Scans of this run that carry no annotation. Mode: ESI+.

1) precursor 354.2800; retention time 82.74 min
103.1291 100
175.2241 58
337.3840 27

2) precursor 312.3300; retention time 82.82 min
154.0464 17
166.1797 18
210.2039 12
223.8931 14
227.2069 100
240.2886 13
253.2996 30
254.2944 29
276.3356 60
295.3045 53

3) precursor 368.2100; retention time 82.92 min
103.0025 22
115.1065 31
159.1280 40
235.1014 22
283.2958 55
283.9456 48
284.6855 30
294.7258 22
308.3228 88
310.3501 100

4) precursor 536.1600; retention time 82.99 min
149.0445 43
167.0551 16
281.0505 52
299.0609 100
320.9189 12
344.9754 14
359.0274 16
415.0353 55
417.8559 39
476.8690 74

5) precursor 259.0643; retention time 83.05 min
167.1842 32
174.2120 17
186.1173 56
187.2425 16
188.0775 46
195.1134 18
201.2477 49
203.2341 100
230.2825 74
244.2291 28

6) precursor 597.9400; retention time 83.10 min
513.2659 50
536.7905 13
537.5464 38
538.3519 29
540.4489 28
553.3649 14
579.6184 96
580.6223 100
581.5775 72
589.1978 13

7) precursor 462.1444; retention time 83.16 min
377.3571 6
402.4834 4
445.1359 100
446.1511 5

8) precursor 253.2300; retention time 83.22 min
138.1848 46
141.1630 16
178.2310 19
181.2183 100
181.9349 11
193.1700 8
195.1736 8
196.2510 86
211.0124 21
236.2823 51

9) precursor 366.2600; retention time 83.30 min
228.1648 6
240.2428 7
254.3202 9
281.3070 11
324.3719 20
331.3908 10
332.3736 6
338.3333 7
348.3779 100
349.3176 51

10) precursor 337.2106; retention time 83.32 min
137.8661 23
207.2598 27
236.8091 18
253.2195 39
261.2841 25
279.1975 100
283.8463 20
291.6815 39
301.3520 53
309.3583 24

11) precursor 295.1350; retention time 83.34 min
181.2303 40
183.1797 14
195.2492 16
221.2269 11
235.2559 17
237.2505 25
239.2870 14
253.2749 7
277.3362 100
278.3170 79

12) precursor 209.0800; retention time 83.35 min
149.1089 90
150.0721 5
152.2012 27
153.1435 6
165.1920 6
166.9813 54
168.0080 4
191.1396 100
192.0427 16

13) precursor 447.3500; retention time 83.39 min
85.1186 24
141.1050 72
235.1970 11
289.1816 100
307.3161 38
362.1505 10
389.3205 11
429.4759 27
430.3780 18
431.2174 70

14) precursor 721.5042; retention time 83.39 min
184.0731 100
185.0770 5

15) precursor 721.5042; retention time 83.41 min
184.1863 66
580.8303 38
595.5937 46
597.6834 42
636.4724 38
661.0262 23
661.8810 32
702.9473 47
703.8405 100
704.7675 40

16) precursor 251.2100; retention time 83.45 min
124.1377 17
139.1666 16
153.1935 13
154.1823 100
154.8138 14
180.2182 9
191.2143 17
209.2464 8
233.2930 41
234.2829 23

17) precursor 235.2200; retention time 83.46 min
132.1557 39
136.1525 22
138.1458 100
153.1630 28
175.1974 37
176.2255 10
177.2239 9
179.1673 11
193.0529 74
217.2304 73

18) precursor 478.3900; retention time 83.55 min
102.1275 10
304.9031 13
322.9141 37
360.8380 32
418.8545 17
419.8516 100
437.8618 4

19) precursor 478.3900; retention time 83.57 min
361.1639 21
393.3225 43
394.3578 19
415.4615 19
418.2063 28
419.3464 41
420.2604 41
421.2676 27
436.6563 25
461.5659 100

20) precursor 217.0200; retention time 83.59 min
129.1172 12
156.2002 44
157.1268 96
158.0839 23
161.1451 12
173.0349 41
175.8031 55
189.2241 12
198.2355 30
199.2002 100

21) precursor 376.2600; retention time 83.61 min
259.1667 13
291.2336 23
293.2992 16
316.0759 21
317.1313 14
318.1320 100
319.2712 16
328.2007 16
358.3335 69
359.4146 30

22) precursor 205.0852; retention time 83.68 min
145.0753 18
146.9690 16
148.0600 16
149.1626 100
150.0202 12
162.1697 6
163.0334 89
163.8988 39

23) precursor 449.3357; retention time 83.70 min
263.2841 5
307.0817 5
347.3842 5
386.4282 4
389.3955 12
391.4292 12
392.3311 8
403.6645 8
431.4882 100
433.3864 14

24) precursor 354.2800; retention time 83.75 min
103.1001 100
118.1571 40
175.1505 62
337.3459 32

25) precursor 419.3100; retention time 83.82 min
127.1232 54
149.0769 18
273.7481 6
275.1781 100
275.9380 5
293.3008 28
334.3497 6
359.2586 13
401.4827 30
402.4086 10

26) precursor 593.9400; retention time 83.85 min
310.3508 17
327.6934 17
509.3680 17
533.8785 37
534.7281 13
535.5342 13
575.7299 45
576.7834 100
577.5777 34
585.5356 39

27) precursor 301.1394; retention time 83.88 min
154.1801 27
179.2240 36
185.1906 43
199.2334 21
203.2255 22
245.2011 100
255.2242 87
260.2961 28
269.3316 36
284.2738 47

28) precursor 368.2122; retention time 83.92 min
266.2960 10
283.7307 19
294.3156 14
308.3132 18
309.3771 13
310.2885 23
312.3244 8
333.4137 11
350.3864 100
351.4322 77

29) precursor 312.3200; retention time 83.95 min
118.0733 5
136.8555 6
215.8109 6
227.2687 40
233.7560 5
240.1317 11
252.1922 35
255.1269 9
294.3432 100
295.3624 29

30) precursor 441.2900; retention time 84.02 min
184.9917 14
283.3162 14
315.2542 23
355.9097 11
357.2902 22
381.4088 30
382.3844 14
383.3949 22
423.4988 100
424.3916 28

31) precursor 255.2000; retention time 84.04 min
140.1765 14
155.1778 13
156.2018 9
180.1917 11
213.2191 16
237.2576 100
238.2418 24

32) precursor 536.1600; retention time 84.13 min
149.0446 53
167.0551 19
281.0505 49
299.0610 100
320.9186 15
344.9751 25
358.8430 14
415.0355 29
417.8562 50
476.8691 29

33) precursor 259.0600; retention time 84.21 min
96.9516 7
162.1798 100
184.1174 12
199.2187 33
200.1920 19
202.1952 20
203.0273 20
215.2076 11
229.2002 49
242.2642 26

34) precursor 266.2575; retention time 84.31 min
127.1587 7
153.0364 6
154.1651 21
167.9313 7
206.1427 8
207.1999 7
209.2657 100
210.1507 6
248.2912 20
249.2669 14

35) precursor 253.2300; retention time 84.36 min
138.1800 62
139.1672 32
155.0720 9
178.2022 26
193.1491 6
196.2480 100
197.1722 8
211.1040 23
236.2917 58

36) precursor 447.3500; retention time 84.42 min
85.1087 17
99.1154 17
141.1315 67
235.2727 12
289.1827 100
307.2501 29
389.3221 9
429.4046 26
430.2626 15
431.2151 51

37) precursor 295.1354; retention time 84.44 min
100.1338 6
140.1674 34
141.1145 9
179.1742 9
197.1842 9
235.2086 19
239.1896 10
253.2602 7
277.3468 100
278.3451 87

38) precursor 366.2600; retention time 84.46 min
191.2065 7
281.2310 12
305.3046 12
307.3087 20
308.3546 23
309.3205 15
310.3535 11
347.6921 11
348.4199 100
349.3710 76

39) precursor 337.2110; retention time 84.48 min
179.1656 6
193.0611 6
253.1429 11
279.2733 13
281.3149 9
291.3465 10
293.2453 6
295.2964 11
319.3720 100
320.3321 26

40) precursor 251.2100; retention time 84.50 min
108.0862 8
109.1496 8
117.1498 21
124.1670 81
132.1764 10
175.2158 16
191.2308 66
194.2481 100
209.2331 26
234.2746 75

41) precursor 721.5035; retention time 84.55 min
184.1091 49
595.5081 35
597.7568 30
636.4717 18
661.7191 43
662.8921 22
663.7169 49
703.1167 63
703.8180 100
704.8317 58

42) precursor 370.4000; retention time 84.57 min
227.2218 24
285.2133 70
286.2111 31
296.3406 21
310.2634 100
311.2392 55
312.2364 42
313.2977 32
328.3925 72
329.3000 93

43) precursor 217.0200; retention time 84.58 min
114.0911 1
155.0698 6
157.0960 1
157.9340 4
158.0121 3
158.9471 8
161.0593 1
173.0804 4
189.0911 2
217.0174 100

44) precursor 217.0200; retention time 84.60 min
121.1647 4
143.1248 10
155.1941 41
157.1885 100
158.1266 33
173.1574 7
176.1594 14
185.1689 6
199.1945 47
200.0818 9

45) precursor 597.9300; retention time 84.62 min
206.0093 100
262.8917 88
465.5464 91

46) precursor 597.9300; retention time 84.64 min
511.6222 28
513.3212 75
537.8800 89
538.7514 39
539.7589 28
540.4958 32
562.9776 27
579.6290 56
580.7834 100
581.7130 87

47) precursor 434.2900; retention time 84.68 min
322.0508 23
323.0037 56
335.3951 29
349.0644 37
350.0835 27
374.3897 30
375.1809 23
376.2421 50
416.4435 100
417.5104 67

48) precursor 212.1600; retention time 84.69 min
110.8790 16
125.0479 8
126.0892 100
140.9406 7
142.1563 20
144.0957 4
156.1275 19
184.2373 4
202.9268 6

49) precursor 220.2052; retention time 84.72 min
115.0267 20
136.8320 20
147.1836 49
152.0000 40
158.0785 20
161.2030 100
162.1770 32
164.9681 21
188.1433 45
209.2137 36

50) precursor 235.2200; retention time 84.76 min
98.1359 7
136.1382 18
137.1045 8
138.1642 100
165.1729 12
175.2167 26
177.2053 7
192.2087 9
193.1045 52
217.2444 61

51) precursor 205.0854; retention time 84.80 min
85.0069 7
121.0258 8
149.1404 100
163.2130 92
172.9941 6

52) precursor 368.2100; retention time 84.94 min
115.0845 30
133.1527 30
284.1324 54
293.1594 21
308.3843 100
310.2353 70
323.4016 51
326.4070 39
333.3394 65
338.2064 33

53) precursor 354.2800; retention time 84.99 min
175.2169 100

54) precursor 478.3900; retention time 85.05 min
102.1275 10
263.9011 4
304.9037 17
322.9138 32
360.8378 27
418.8550 15
419.8516 100

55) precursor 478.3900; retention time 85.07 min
361.0536 22
393.3294 33
394.2480 15
418.2426 42
419.2196 27
420.1279 33
421.2465 14
459.6575 28
460.5622 100
461.4307 73

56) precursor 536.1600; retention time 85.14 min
149.0444 37
167.0550 16
281.0504 53
299.0610 100
320.9185 14
344.9755 13
359.0272 16
415.0354 52
417.8559 34
476.8689 76

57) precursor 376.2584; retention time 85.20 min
291.1109 28
292.1247 15
302.3651 15
316.3921 17
317.2830 28
318.1760 100
319.1663 30
328.3156 24
330.3841 11
359.4161 46

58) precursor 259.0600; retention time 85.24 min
162.1606 100
185.1498 65
200.1623 35
202.2229 22
216.2272 19
217.2420 30
229.2074 66
231.2019 20
241.2299 72
242.2280 43

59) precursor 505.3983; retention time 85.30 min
281.2484 7
283.0317 8
420.2242 15
421.2175 10
445.4937 22
446.2902 9
447.3424 19
487.5193 100
488.7446 12
497.1657 23

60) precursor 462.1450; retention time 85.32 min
402.1505 13
403.2934 6
404.3542 5
419.6672 5
445.3225 100

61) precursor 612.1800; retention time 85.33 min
149.0446 14
221.0835 19
239.0943 14
285.0087 15
287.0064 11
299.0609 15
355.0690 60
356.0695 41
357.0664 100
417.0336 15

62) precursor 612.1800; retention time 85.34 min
283.2018 6
355.2236 50
356.2311 40
357.2082 100
371.3105 5
527.4130 8
554.5169 6
593.6924 10
594.6880 17
595.6006 16

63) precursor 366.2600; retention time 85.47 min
95.9201 19
142.0708 15
154.1198 100
226.9585 18
261.7225 22
268.2958 25
348.2191 24
348.2969 16
353.6587 19

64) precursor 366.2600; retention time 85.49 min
221.1154 18
235.2687 20
306.2138 85
307.3410 38
308.2873 55
309.2784 17
322.3441 21
324.3320 47
330.3987 40
349.3456 100

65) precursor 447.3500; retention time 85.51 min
99.1265 19
141.1460 76
149.1274 8
289.2527 100
307.3126 28
343.1665 4
362.1462 7
389.3242 7
429.4725 34
431.2392 68

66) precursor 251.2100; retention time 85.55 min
154.1573 100
154.8324 20
180.2291 11
191.2303 15
193.1850 9

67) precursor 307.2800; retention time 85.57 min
138.0888 100
153.1566 26
154.1793 11
178.1597 61
179.1898 11
207.2581 11
251.2725 27
264.3019 14
265.3216 20
290.3352 49

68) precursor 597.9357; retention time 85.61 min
440.6551 13
513.4399 49
537.7408 42
538.5451 36
539.7202 32
540.6322 13
554.8242 14
579.6883 59
580.6512 100
581.6678 62

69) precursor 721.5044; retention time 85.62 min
184.0728 100
185.0769 7

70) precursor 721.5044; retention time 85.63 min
184.1256 55
595.4125 37
597.7068 43
636.3169 45
661.6292 60
662.5002 21
663.5244 30
702.8262 52
703.7855 100
704.9333 27

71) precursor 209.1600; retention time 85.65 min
149.0577 74
149.8533 8
153.1506 5
167.1905 28
167.9460 4
191.1698 100
192.1724 7

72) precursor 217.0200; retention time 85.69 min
145.1302 14
154.0861 15
156.1684 17
158.1782 100
159.1412 16
173.1216 41
176.1404 84
181.0224 14
182.1572 13
200.2345 49

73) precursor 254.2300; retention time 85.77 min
138.1743 100
139.1120 53
153.1798 14
154.1531 33
155.1932 21
156.1712 15
179.2083 31
180.2197 18
195.1384 21
238.1201 8

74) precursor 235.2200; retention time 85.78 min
136.1806 15
138.1245 75
153.1779 26
175.1377 22
176.2150 6
177.2192 5
178.2254 100
179.1571 6
189.2447 6
193.1583 48

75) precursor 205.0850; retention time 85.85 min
121.0725 8
135.1737 12
145.1470 10
147.1537 8
149.1223 100
149.9940 15
161.1581 14
163.1267 71
164.0983 17

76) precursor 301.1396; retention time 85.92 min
188.9489 7
219.2603 9
231.2498 8
241.2783 12
244.3002 43
245.2455 32
256.2137 11
259.2773 24
265.9521 9
283.2803 100

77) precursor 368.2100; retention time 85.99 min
132.1512 100
308.2995 5

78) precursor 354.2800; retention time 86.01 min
103.1092 100
118.1529 47
175.1680 65
337.3392 36

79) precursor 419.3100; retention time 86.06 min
127.0912 47
149.0640 15
275.2366 100
293.2411 39
359.3062 9
361.2479 7
363.3606 5
375.2965 4
401.4297 26
402.4259 10

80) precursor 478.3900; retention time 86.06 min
102.1275 9
304.9034 17
322.9141 31
360.8381 29
418.8535 13
419.8515 100
437.8638 5

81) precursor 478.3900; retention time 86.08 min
393.2573 24
394.1825 16
418.3465 24
419.2247 19
420.3562 37
436.7202 15
443.5251 16
459.6865 32
460.5001 100
461.4572 49

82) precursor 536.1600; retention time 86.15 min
149.0444 38
167.0550 15
281.0504 51
299.0609 100
320.9185 14
344.9751 13
359.0276 16
415.0352 52
417.8559 39
476.8690 81

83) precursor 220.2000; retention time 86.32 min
135.1422 48
152.1864 21
160.1483 100
161.0599 49
179.1870 25
190.1295 16
203.2477 91
203.8604 22
205.2427 25
220.1988 28

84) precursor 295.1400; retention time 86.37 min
139.1854 12
140.1308 33
179.1604 8
182.1682 26
207.2520 9
239.1216 15
260.2791 5
267.1867 6
278.3194 100
279.3250 5

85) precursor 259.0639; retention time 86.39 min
117.1015 8
157.0137 7
188.2163 6
197.2060 12
199.2410 82
217.1292 47
223.2743 10
229.1869 69
241.2335 100
242.2339 28

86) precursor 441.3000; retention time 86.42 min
315.2912 28
354.6867 10
356.0258 15
357.2196 39
381.4018 43
383.4265 22
384.2979 11
385.4019 21
399.4193 12
423.4050 100

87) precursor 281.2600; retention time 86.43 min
138.1131 9
151.1673 13
151.9656 6
206.2483 46
207.2284 98
208.1557 14
237.2805 6
246.2239 7
264.3211 100
265.2267 6

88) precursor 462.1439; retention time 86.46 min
377.3756 8
402.3574 5
443.5107 11
444.5262 22
445.2366 100

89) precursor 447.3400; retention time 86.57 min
85.0951 20
141.1075 63
149.0836 6
235.2738 12
289.1434 100
307.2454 31
387.4513 5
389.3656 6
429.3945 32
431.0998 69

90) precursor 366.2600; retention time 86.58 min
102.9861 19
127.9839 25
152.9538 16
154.1197 100
230.8021 22
251.1494 16
268.2993 21
281.1165 17
312.3296 20
348.2221 20

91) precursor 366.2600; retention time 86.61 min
140.0146 28
154.1966 100
279.3112 27
281.2252 30
282.1408 37
306.2741 99
307.2522 56
308.3087 56
309.2578 60
338.7117 38

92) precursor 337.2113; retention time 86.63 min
123.1600 20
179.1412 77
197.1301 16
217.0283 27
238.2751 100
259.2923 19
261.2953 41
264.1314 25
301.3670 75
302.3616 31

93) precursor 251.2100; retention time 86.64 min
117.1511 10
123.1532 8
132.1056 11
175.2195 14
191.2222 33
192.1893 18
193.2344 24
209.2506 15
233.2895 100
234.2720 60

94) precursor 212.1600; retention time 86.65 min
112.1114 9
123.1412 7
126.9787 10
139.1502 60
140.1663 51
140.8956 4
155.2013 100
179.1499 6
194.2245 80
195.2517 38

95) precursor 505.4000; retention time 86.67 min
283.2164 14
420.2873 22
445.5099 34
447.4641 32
448.4903 15
463.3246 13
470.5152 14
487.5869 100
496.9325 19
497.5997 13

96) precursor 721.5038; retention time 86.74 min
184.1206 37
595.6946 58
597.7641 32
636.2177 34
660.8505 38
661.6652 64
662.5789 32
702.9044 53
703.8468 100
704.7848 48

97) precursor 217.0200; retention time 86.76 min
82.9473 17
157.1563 100
158.1613 54
172.1912 16
173.1323 63
175.0924 21
176.1532 40
189.2368 17
199.1792 88
200.1648 30

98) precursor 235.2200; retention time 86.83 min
132.1763 30
136.1499 12
136.8622 6
174.2033 9
176.1617 7
178.1679 100
179.2161 10
189.2245 6
193.1589 44

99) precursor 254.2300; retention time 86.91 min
152.1342 17
154.1947 12
155.1791 10
179.2008 9
182.2200 27
195.2325 9
196.2405 76
197.2461 36
236.2733 100
237.2782 31

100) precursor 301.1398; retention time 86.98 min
119.1141 13
179.1643 19
185.1121 27
221.2809 13
229.2019 15
245.0549 95
259.2437 22
266.2630 16
268.1689 11
283.3325 100

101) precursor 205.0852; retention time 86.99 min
104.0346 24
105.0509 7
105.9536 8
147.0602 5
148.1760 9
149.1626 92
162.1403 19
163.0284 100
164.1243 48
188.2437 47

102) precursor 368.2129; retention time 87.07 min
132.1632 100
308.3492 4
351.3876 7

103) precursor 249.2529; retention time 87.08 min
132.1402 100

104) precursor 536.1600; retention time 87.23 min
149.0444 38
167.0550 15
281.0504 53
299.0610 100
344.9752 11
359.0275 15
415.0354 58
417.8557 31
476.8690 79
503.1050 12

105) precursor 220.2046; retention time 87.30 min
66.0109 34
79.8861 81
87.9912 36
130.1416 60
143.1281 100
156.0358 68
157.1964 81
205.2435 30
209.0311 23
212.9803 62

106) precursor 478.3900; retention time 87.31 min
102.1274 10
109.1012 4
263.9001 17
281.9106 10
304.9031 22
322.9135 38
359.8414 5
360.8376 53
418.8538 18
419.8511 100

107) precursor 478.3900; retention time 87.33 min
357.3531 10
393.2537 30
416.3819 10
418.7094 36
420.4324 20
421.4383 9
432.9601 17
459.7711 24
460.5351 100
461.4491 66

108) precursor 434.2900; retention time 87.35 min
321.1048 23
323.0750 46
335.2953 18
349.2236 17
350.1479 17
374.3875 42
375.3609 17
376.1729 30
416.4204 100
417.3344 80

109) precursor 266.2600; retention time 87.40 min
168.0681 7
169.1905 17
169.9320 4
181.2306 15
194.2481 100
195.1893 12
210.1118 8
247.7813 5

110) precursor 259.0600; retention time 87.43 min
162.1544 100
185.1642 66
189.1738 11
200.2137 18
202.1888 17
203.2091 28
217.2498 27
229.1910 23
241.2510 47
242.2996 21

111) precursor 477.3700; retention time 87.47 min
392.3108 8
393.2241 8
415.4999 6
417.4705 20
434.4154 8
435.6992 10
442.7122 7
449.7076 8
459.5056 100
460.4872 64

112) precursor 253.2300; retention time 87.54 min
138.1547 100
139.1424 55
169.2022 5
178.2034 33
179.1339 6
182.1972 10
193.1897 9
196.9132 24
211.2183 29
217.1885 6

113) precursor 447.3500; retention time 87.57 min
109.1011 10
149.0228 100
149.0448 9
168.9901 10
204.2016 6
235.1409 13
279.7021 5
343.0142 9
359.0351 7
361.0245 22

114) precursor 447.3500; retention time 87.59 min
141.1791 80
149.1237 9
235.1517 10
288.3242 13
289.2703 99
307.2700 33
387.4190 5
389.1747 8
429.4985 29
431.0878 100

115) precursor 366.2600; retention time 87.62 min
99.0797 15
109.1010 15
154.1201 100
156.8048 17
179.0287 17
202.1526 12
266.9900 17
268.2987 25
275.0366 15
348.2086 21

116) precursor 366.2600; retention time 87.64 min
210.2246 7
291.2575 17
292.3033 12
304.2898 10
306.3319 65
308.2779 18
309.2726 27
321.3229 10
348.3951 100
349.3766 43

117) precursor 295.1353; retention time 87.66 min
138.1569 9
139.1348 7
142.1850 4
222.7576 5
235.2403 22
277.3101 100

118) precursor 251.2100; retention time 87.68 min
117.0859 19
124.1611 80
152.1760 33
153.1538 51
192.2185 15
193.2363 51
205.2489 19
209.2680 29
215.2472 20
234.2942 100

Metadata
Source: Homo sapiens
Mass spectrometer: LTQ Orbitrap Velos
Preparation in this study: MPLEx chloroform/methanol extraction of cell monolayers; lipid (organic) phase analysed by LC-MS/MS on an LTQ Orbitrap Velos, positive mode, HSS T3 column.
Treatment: mock infection
Time: 0 h
Method: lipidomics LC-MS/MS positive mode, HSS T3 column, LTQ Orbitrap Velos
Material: primary human airway epithelial cells
Project: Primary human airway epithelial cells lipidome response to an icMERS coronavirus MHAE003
